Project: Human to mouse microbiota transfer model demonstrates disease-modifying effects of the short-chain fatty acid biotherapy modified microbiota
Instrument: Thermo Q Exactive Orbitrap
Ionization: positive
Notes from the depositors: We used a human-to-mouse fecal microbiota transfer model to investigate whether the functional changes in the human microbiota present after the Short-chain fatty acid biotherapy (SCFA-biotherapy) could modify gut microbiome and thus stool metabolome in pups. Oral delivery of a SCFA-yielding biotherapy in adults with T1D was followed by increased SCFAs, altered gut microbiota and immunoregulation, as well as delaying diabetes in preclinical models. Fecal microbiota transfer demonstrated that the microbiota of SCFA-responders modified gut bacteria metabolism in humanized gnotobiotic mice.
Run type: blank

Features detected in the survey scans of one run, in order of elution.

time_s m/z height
679 128.9377 2.4e5
679 789.8207 1.8e5
679 212.1391 1.2e5
679 283.1083 1.1e5
679 184.1451 1.0e5
679 292.1517 9.3e4
680 128.9725 1.9e5
680 237.1799 1.4e5
680 340.3381 1.2e5
680 125.0712 1.2e5
680 226.9371 1.1e5
680 359.8882 1.1e5
681 340.2263 2.4e5
681 340.1922 1.4e5
681 224.1761 1.1e5
681 228.0874 1.0e5
681 90.0551 9.9e4
682 128.9684 2.5e5
682 109.0636 2.2e5
682 464.3350 1.3e5
682 189.1718 1.2e5
682 246.1340 1.1e5
682 114.1028 8.9e4
682 244.1301 1.1e5
683 265.2391 1.2e5
683 379.2375 1.1e5
683 221.1174 1.1e5
683 326.2803 1.0e5
683 173.0810 9.2e4
684 158.0684 2.7e5
684 425.8608 1.7e5
684 198.1861 1.4e5
684 120.1021 1.3e5
684 173.1292 1.3e5
684 801.3105 9.3e4
685 717.8286 1.9e5
685 946.7955 1.4e5
685 240.1337 1.3e5
685 197.1290 1.2e5
685 454.3815 1.0e5
685 365.2070 1.0e5
686 319.8960 2.8e5
686 253.9241 2.5e5
686 559.8576 1.7e5
686 192.1294 1.2e5
686 252.1084 9.6e4
687 147.9596 1.9e5
687 125.0383 1.4e5
687 373.2587 1.3e5
687 158.1179 1.3e5
687 86.0965 8.8e4
688 107.9670 2.8e5
688 128.9451 2.7e5
688 549.8652 1.2e5
689 212.1284 3.6e5
689 342.2665 1.3e5
689 1010.7671 1.1e5
689 248.1144 9.6e4
690 340.2172 3.5e5
690 212.0576 2.7e5
690 128.9681 2.7e5
690 132.1360 2.6e5
690 211.1197 2.0e5
690 212.1231 1.9e5
690 340.1813 1.9e5
690 340.3264 1.9e5
690 396.2190 1.8e5
690 184.0610 1.5e5
690 150.0270 1.2e5
690 179.1071 1.1e5
690 204.1240 1.1e5
691 166.0892 4.0e5
691 465.1872 1.7e5
691 231.1343 1.4e5
691 679.5721 1.4e5
691 128.0759 1.3e5
691 154.0868 1.2e5
691 157.0975 9.9e4
692 128.9638 3.3e5
692 801.8163 1.5e5
692 213.9315 1.5e5
692 128.9157 9.2e4
693 128.9432 3.8e5
693 155.1120 2.5e5
693 156.0878 2.0e5
693 278.1241 1.2e5
693 129.0662 9.8e4
694 392.2883 1.6e5
694 128.9730 1.6e5
695 166.0892 4.0e5
695 90.0915 3.2e5
695 171.1203 1.8e5
695 189.1719 1.5e5
695 246.1341 1.5e5
695 454.3812 1.3e5
695 133.1060 1.3e5
696 262.0926 4.0e5
696 99.0919 2.3e5
696 141.0511 1.4e5
696 182.0942 1.4e5
